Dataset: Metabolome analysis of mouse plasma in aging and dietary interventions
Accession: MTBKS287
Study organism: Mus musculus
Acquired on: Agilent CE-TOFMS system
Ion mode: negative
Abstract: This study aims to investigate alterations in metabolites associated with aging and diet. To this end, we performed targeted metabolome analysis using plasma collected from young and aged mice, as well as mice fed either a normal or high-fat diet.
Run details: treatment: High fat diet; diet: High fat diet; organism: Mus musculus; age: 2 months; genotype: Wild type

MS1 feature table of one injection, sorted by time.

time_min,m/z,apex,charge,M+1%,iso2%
15.73,118.850,1.6e3,-,-,-
15.74,61.637,1.6e3,-,-,-
15.75,118.273,1.9e3,-,-,-
15.75,123.993,1.7e3,-,-,-
15.77,118.933,1.8e3,-,-,-
15.78,118.704,1.6e3,-,-,-
15.78,61.700,1.5e3,-,-,-
15.78,92.616,1.4e3,-,-,-
15.79,120.389,4.5e3,-,-,-
15.79,117.055,2.5e3,-,-,-
15.79,77.022,2.1e3,-,-,-
15.80,94.018,3.9e3,-,-,-
15.81,59.941,7.6e3,-,-,-
15.81,120.190,7.3e3,-,-,-
15.81,61.948,1.5e3,-,-,-
15.82,61.893,1.4e3,-,-,-
15.83,60.184,6.7e3,-,-,-
15.85,150.048,1.6e3,-,-,-
15.87,120.575,3.5e3,-,-,-
15.87,60.745,2.9e3,-,-,-
15.87,118.742,1.6e3,-,-,-
15.88,120.626,3.4e3,-,-,-
15.88,120.728,3.1e3,-,-,-
15.88,120.907,2.9e3,-,-,-
15.89,60.899,2.5e3,-,-,-
15.89,118.844,1.7e3,-,-,-
15.89,118.901,1.6e3,-,-,-
15.90,59.950,7.5e3,-,-,-
15.92,58.538,2.8e3,-,-,-
15.92,134.043,2.7e3,-,-,-
15.92,118.052,1.9e3,-,-,-
15.92,118.933,1.7e3,-,-,-
15.94,120.536,3.9e3,-,-,-
15.94,682.022,1.7e3,-,-,-
15.96,120.383,4.6e3,-,-,-
15.96,58.731,4.3e3,-,-,-
15.96,94.015,4.3e3,-,-,-
15.96,121.168,2.7e3,-,-,-
15.96,120.869,2.7e3,-,-,-
15.96,121.842,1.5e3,-,-,-
15.97,120.677,3.2e3,-,-,-
15.97,91.037,2.6e3,-,-,-
15.97,61.819,1.5e3,-,-,-
15.98,194.989,2.2e3,-,-,-
15.99,60.414,4.5e3,-,-,-
15.99,124.035,2.1e3,-,-,-
16.00,58.901,4.0e3,-,-,-
16.00,118.603,1.8e3,-,-,-
16.00,92.683,1.4e3,-,-,-
16.01,194.983,1.9e3,-,-,-
16.01,89.024,1.7e3,-,-,-
16.02,60.759,2.9e3,-,-,-
16.03,59.846,8.9e3,-,-,-
16.03,119.841,8.2e3,-,-,-
16.03,62.028,2.5e3,-,-,-
16.03,118.249,1.9e3,-,-,-
16.03,94.991,1.5e3,-,-,-
16.03,666.025,1.4e3,-,-,-
16.04,119.771,9.2e3,-,-,-
16.04,60.736,3.1e3,-,-,-
16.04,121.265,2.1e3,-,-,-
16.06,92.133,1.0e4,-,-,-
16.06,92.213,4.2e3,-,-,-
16.06,134.047,2.3e3,-,-,-
16.06,121.580,1.6e3,-,-,-
16.07,60.211,6.3e3,-,-,-
16.07,77.996,4.0e3,-,-,-
16.07,60.836,2.6e3,-,-,-
16.07,117.960,1.5e3,-,-,-
16.08,123.993,1.9e3,-,-,-
16.08,61.627,1.5e3,-,-,-
16.09,92.336,3.0e3,-,-,-
16.10,58.941,4.6e3,-,-,-
16.10,120.849,2.7e3,-,-,-
16.11,61.431,2.0e3,-,-,-
16.11,61.400,1.9e3,-,-,-
16.12,58.919,4.1e3,-,-,-
16.12,118.641,1.6e3,-,-,-
16.12,61.673,1.4e3,-,-,-
16.17,167.019,3.1e3,-,-,-
16.17,163.027,2.2e3,-,-,-
16.18,58.642,3.6e3,-,-,-
16.19,120.613,3.3e3,-,-,-
16.19,61.090,3.2e3,-,-,-
16.19,61.728,1.5e3,-,-,-
16.20,120.555,3.7e3,-,-,-
16.20,137.042,2.4e3,-,-,-
16.20,91.036,1.8e3,-,-,-
16.20,61.746,1.5e3,-,-,-
16.21,92.162,5.7e3,-,-,-
16.21,179.015,3.5e3,-,-,-
16.22,120.856,2.5e3,-,-,-
16.22,121.266,2.0e3,-,-,-
16.22,121.496,1.8e3,-,-,-
16.22,123.987,1.6e3,-,-,-
16.23,120.281,5.4e3,-,-,-
16.23,121.483,1.8e3,-,-,-
16.24,155.004,1.5e3,-,-,-
16.24,65.997,1.5e3,-,-,-
16.26,121.201,2.3e3,-,-,-
16.26,118.363,1.9e3,-,-,-
16.27,61.318,2.1e3,-,-,-
16.28,60.166,7.2e3,-,-,-
16.28,118.799,1.7e3,-,-,-
16.29,120.888,2.8e3,-,-,-
16.29,120.805,2.7e3,-,-,-
16.31,60.121,8.8e3,-,-,-
16.31,92.218,4.5e3,-,-,-
16.31,194.989,1.9e3,-,-,-
16.31,94.991,1.5e3,-,-,-
16.32,120.173,7.6e3,-,-,-
16.32,58.963,4.3e3,-,-,-
16.32,61.664,1.5e3,-,-,-
16.33,60.564,3.7e3,-,-,-
16.33,120.690,3.0e3,-,-,-
16.33,118.768,1.6e3,-,-,-
16.33,666.026,1.4e3,-,-,-
16.34,60.754,3.0e3,-,-,-
16.34,89.024,1.6e3,-,-,-
16.34,150.048,1.4e3,-,-,-
16.36,58.669,4.0e3,-,-,-
16.36,106.025,2.2e3,-,-,-
16.37,58.820,4.3e3,-,-,-
16.37,118.933,1.8e3,-,-,-
16.37,75.983,1.7e3,-,-,-
16.37,121.567,1.7e3,-,-,-
16.38,121.278,2.1e3,-,-,-
16.39,60.310,5.3e3,-,-,-
16.39,120.357,4.9e3,-,-,-
16.39,120.830,2.7e3,-,-,-
16.40,61.090,3.0e3,-,-,-
16.40,60.945,2.4e3,-,-,-
16.42,118.622,1.8e3,-,-,-
16.42,682.021,1.8e3,-,-,-
16.42,106.021,1.7e3,-,-,-
16.43,193.100,1.1e4,1,12,-
16.43,92.369,2.8e3,-,-,-
16.44,92.133,1.0e4,-,-,-
16.46,60.460,4.4e3,-,-,-
16.47,150.044,1.5e3,-,-,-
16.48,60.781,3.1e3,-,-,-
16.48,121.227,2.3e3,-,-,-
16.48,118.217,2.1e3,-,-,-
16.48,61.733,1.6e3,-,-,-
16.49,149.046,1.1e4,-,-,-
16.49,60.207,6.7e3,-,-,-
16.49,60.586,3.7e3,-,-,-
16.49,118.004,1.8e3,-,-,-
16.50,92.240,4.0e3,-,-,-
16.50,121.766,1.4e3,-,-,-
16.51,121.253,2.1e3,-,-,-
16.52,59.896,8.3e3,-,-,-
16.52,146.044,6.5e3,-,-,-
16.52,106.025,1.8e3,-,-,-
16.52,92.654,1.5e3,-,-,-
16.53,94.018,4.0e3,-,-,-
16.53,60.686,3.2e3,-,-,-
16.55,61.112,2.8e3,-,-,-
16.56,194.984,2.0e3,-,-,-
16.56,61.345,1.9e3,-,-,-
16.57,119.650,1.2e4,-,-,-
16.57,122.037,2.7e3,-,-,-
16.58,120.319,5.2e3,-,-,-
16.58,144.991,2.0e3,-,-,-
16.59,60.184,6.8e3,-,-,-
16.59,92.247,3.8e3,-,-,-
16.59,120.702,3.1e3,-,-,-
16.60,61.090,3.0e3,-,-,-
16.60,61.527,1.7e3,-,-,-
16.61,62.028,2.6e3,-,-,-
16.62,120.626,3.4e3,-,-,-
16.63,61.691,1.7e3,-,-,-
16.63,94.993,1.5e3,-,-,-
16.65,61.263,2.1e3,-,-,-
16.66,118.413,2.0e3,-,-,-
16.66,123.993,2.0e3,-,-,-
16.66,124.035,1.9e3,-,-,-
16.67,60.591,3.7e3,-,-,-
16.67,118.933,1.8e3,-,-,-
16.68,120.651,3.1e3,-,-,-
16.68,60.827,2.7e3,-,-,-
16.69,60.166,6.9e3,-,-,-
16.69,118.831,1.6e3,-,-,-
16.69,121.900,1.4e3,-,-,-
16.70,60.378,4.7e3,-,-,-
16.71,60.441,4.3e3,-,-,-
16.72,58.892,4.1e3,-,-,-
16.75,75.980,2.5e3,-,-,-
16.75,60.963,2.4e3,-,-,-
16.76,92.133,1.0e4,-,-,-
16.76,120.173,7.5e3,-,-,-
16.76,118.749,1.7e3,-,-,-
16.76,92.671,1.5e3,-,-,-
16.76,283.262,1.4e3,-,-,-
16.77,58.776,4.2e3,-,-,-
16.77,58.753,4.2e3,-,-,-
16.77,106.021,2.0e3,-,-,-
16.78,61.299,2.1e3,-,-,-
16.78,121.663,1.6e3,-,-,-
16.79,58.878,4.2e3,-,-,-
16.79,118.476,2.1e3,-,-,-
16.79,61.518,1.8e3,-,-,-
16.80,58.967,4.3e3,-,-,-
16.80,124.040,1.9e3,-,-,-
16.80,92.521,1.9e3,-,-,-
16.81,61.884,1.5e3,-,-,-
16.82,61.090,3.3e3,-,-,-
16.85,92.269,3.4e3,-,-,-
16.85,389.106,2.2e3,-,-,-
16.85,121.471,1.8e3,-,-,-
16.87,59.950,7.7e3,-,-,-
16.87,256.050,2.3e3,-,-,-
16.87,118.173,2.1e3,-,-,-
16.87,121.714,1.5e3,-,-,-
16.88,60.166,6.6e3,-,-,-
16.89,60.117,8.8e3,-,-,-
16.89,122.980,2.5e3,-,-,-
16.90,120.805,2.7e3,-,-,-
16.90,61.140,2.5e3,-,-,-
16.90,118.927,1.7e3,-,-,-
16.91,92.291,3.2e3,-,-,-
16.92,121.535,1.9e3,-,-,-
16.93,58.941,4.6e3,-,-,-
16.93,121.137,2.7e3,-,-,-
16.93,194.989,2.1e3,-,-,-
16.95,121.522,1.7e3,-,-,-
16.95,123.990,1.5e3,-,-,-
16.96,60.356,4.9e3,-,-,-
16.96,61.108,3.1e3,-,-,-
16.96,118.971,1.7e3,-,-,-
16.97,77.023,2.4e3,-,-,-
16.97,121.266,2.0e3,-,-,-
16.98,92.191,4.5e3,-,-,-
16.98,58.865,4.3e3,-,-,-
16.98,123.985,1.4e3,-,-,-
16.99,120.639,3.3e3,-,-,-
16.99,91.034,2.0e3,-,-,-
16.99,118.857,1.5e3,-,-,-
17.00,60.963,2.6e3,-,-,-
17.00,118.388,2.0e3,-,-,-
17.00,118.908,1.7e3,-,-,-
17.01,92.147,1.0e4,-,-,-
17.01,58.937,4.8e3,-,-,-
17.01,120.358,4.7e3,-,-,-
17.01,120.984,2.5e3,-,-,-
17.02,106.022,1.7e3,-,-,-
17.05,120.447,3.9e3,-,-,-
17.06,120.473,3.9e3,-,-,-
17.08,232.070,9.1e3,-,-,-
17.08,59.945,7.4e3,-,-,-
17.08,60.256,5.5e3,-,-,-
17.08,61.495,1.7e3,-,-,-
17.09,58.972,4.3e3,-,-,-
17.09,94.990,2.0e3,-,-,-
17.10,61.696,1.5e3,-,-,-
17.11,120.268,5.4e3,-,-,-
17.11,60.699,3.1e3,-,-,-
17.11,121.676,1.4e3,-,-,-
17.12,233.069,4.6e3,-,-,-
17.12,92.425,2.3e3,-,-,-
17.12,118.407,1.9e3,-,-,-
17.14,92.133,9.7e3,-,-,-
17.14,61.089,2.9e3,-,-,-
17.15,60.220,6.1e3,-,-,-
17.15,118.933,1.8e3,-,-,-
17.15,94.992,1.7e3,-,-,-
17.16,233.064,4.7e3,-,-,-
17.16,150.044,1.4e3,-,-,-
17.17,666.025,1.8e3,-,-,-
17.17,61.472,1.7e3,-,-,-
17.18,120.281,5.5e3,-,-,-
17.18,60.668,3.2e3,-,-,-
17.18,118.476,1.9e3,-,-,-
17.20,124.040,1.6e3,-,-,-
17.20,121.611,1.6e3,-,-,-
17.21,61.700,1.5e3,-,-,-
17.21,89.024,1.5e3,-,-,-
17.21,123.985,1.5e3,-,-,-
17.22,60.116,8.6e3,-,-,-
17.22,58.492,1.8e3,-,-,-
17.24,92.190,4.7e3,-,-,-
17.24,150.048,1.8e3,-,-,-
17.25,60.482,4.2e3,-,-,-
17.26,120.715,3.1e3,-,-,-
17.27,62.028,2.3e3,-,-,-
17.27,61.810,1.4e3,-,-,-
17.28,61.190,2.2e3,-,-,-
17.28,61.409,1.8e3,-,-,-
17.29,120.959,2.4e3,-,-,-
17.29,121.894,1.4e3,-,-,-
17.30,118.173,2.0e3,-,-,-
17.30,118.312,1.9e3,-,-,-
17.30,123.993,1.8e3,-,-,-
17.30,96.974,1.7e3,-,-,-
17.31,120.753,3.0e3,-,-,-
17.31,60.836,2.8e3,-,-,-
17.31,118.004,1.8e3,-,-,-
17.31,152.059,1.7e3,-,-,-
17.32,60.166,6.8e3,-,-,-
17.32,60.374,4.7e3,-,-,-
17.32,92.313,3.4e3,-,-,-
17.32,60.908,2.5e3,-,-,-
17.32,120.984,2.4e3,-,-,-
17.35,194.989,2.0e3,-,-,-
17.36,59.854,9.8e3,-,-,-
17.37,59.922,8.1e3,-,-,-
17.37,58.785,4.2e3,-,-,-
17.37,77.993,3.5e3,-,-,-
17.37,118.299,1.9e3,-,-,-
17.39,92.147,1.0e4,-,-,-
17.39,60.301,5.3e3,-,-,-
17.39,60.654,3.5e3,-,-,-
17.39,122.041,2.7e3,-,-,-
17.39,121.220,2.3e3,-,-,-
17.40,58.865,4.0e3,-,-,-
17.40,682.022,1.9e3,-,-,-
17.40,118.400,1.9e3,-,-,-
17.40,144.996,1.8e3,-,-,-
17.41,59.760,1.1e4,-,-,-
17.41,294.982,1.7e3,-,-,-
17.41,121.695,1.5e3,-,-,-
17.41,65.997,1.5e3,-,-,-
17.42,60.790,2.9e3,-,-,-
17.42,118.933,1.7e3,-,-,-
17.44,92.291,3.5e3,-,-,-
17.44,118.337,2.0e3,-,-,-
17.44,118.072,1.9e3,-,-,-
17.45,194.984,2.0e3,-,-,-
17.46,60.184,6.6e3,-,-,-
17.46,119.988,6.3e3,-,-,-
17.47,89.025,1.5e3,-,-,-
17.48,59.869,8.9e3,-,-,-
17.48,60.736,3.1e3,-,-,-
17.48,61.454,1.9e3,-,-,-
17.49,58.669,3.9e3,-,-,-
17.49,118.065,1.9e3,-,-,-
17.51,118.015,1.8e3,-,-,-
17.51,61.865,1.5e3,-,-,-
17.54,106.021,1.6e3,-,-,-
17.55,155.004,1.5e3,-,-,-
17.56,194.984,2.0e3,-,-,-
17.56,118.388,1.9e3,-,-,-
17.56,121.381,1.9e3,-,-,-
17.56,61.445,1.8e3,-,-,-
17.57,60.166,7.1e3,-,-,-
17.57,194.989,2.0e3,-,-,-
17.58,61.112,2.7e3,-,-,-
17.58,92.425,2.5e3,-,-,-
17.58,121.637,1.7e3,-,-,-
17.59,61.094,3.1e3,-,-,-
17.59,118.223,2.0e3,-,-,-
17.59,123.990,1.9e3,-,-,-
17.59,92.548,1.7e3,-,-,-
17.59,61.774,1.4e3,-,-,-
17.60,61.513,1.8e3,-,-,-
17.60,92.627,1.5e3,-,-,-
17.61,120.677,3.1e3,-,-,-
17.61,62.029,2.4e3,-,-,-
17.61,137.047,2.0e3,-,-,-
17.61,118.527,1.9e3,-,-,-
17.61,61.796,1.5e3,-,-,-
17.63,59.914,7.8e3,-,-,-
17.63,60.365,4.8e3,-,-,-
17.64,92.133,1.0e4,-,-,-
17.64,73.028,1.4e3,-,-,-
17.65,60.849,2.8e3,-,-,-
17.65,682.029,1.7e3,-,-,-
17.66,60.301,5.2e3,-,-,-
17.66,60.781,2.9e3,-,-,-
17.66,120.971,2.6e3,-,-,-
17.66,61.163,2.4e3,-,-,-
17.66,118.767,1.7e3,-,-,-
17.66,61.673,1.5e3,-,-,-
17.67,58.687,3.9e3,-,-,-
17.67,120.932,2.6e3,-,-,-
17.67,61.253,2.2e3,-,-,-
17.68,61.144,2.4e3,-,-,-
17.69,60.636,3.4e3,-,-,-
17.69,122.046,2.8e3,-,-,-
17.69,150.048,1.5e3,-,-,-
17.70,120.173,7.4e3,-,-,-
17.70,120.561,3.7e3,-,-,-
17.71,60.121,8.9e3,-,-,-
17.71,60.573,3.7e3,-,-,-
17.73,60.437,4.5e3,-,-,-
17.73,118.729,1.7e3,-,-,-
17.74,60.166,6.8e3,-,-,-
17.74,61.090,3.2e3,-,-,-
17.75,58.709,4.1e3,-,-,-
17.75,92.314,3.1e3,-,-,-
17.75,61.737,1.5e3,-,-,-
17.75,61.943,1.4e3,-,-,-
17.76,61.185,2.4e3,-,-,-
17.77,118.419,1.9e3,-,-,-
17.77,61.833,1.4e3,-,-,-
17.78,120.664,3.1e3,-,-,-
17.78,120.984,2.4e3,-,-,-
17.79,59.891,8.4e3,-,-,-
17.79,120.805,2.7e3,-,-,-
17.79,121.393,1.9e3,-,-,-
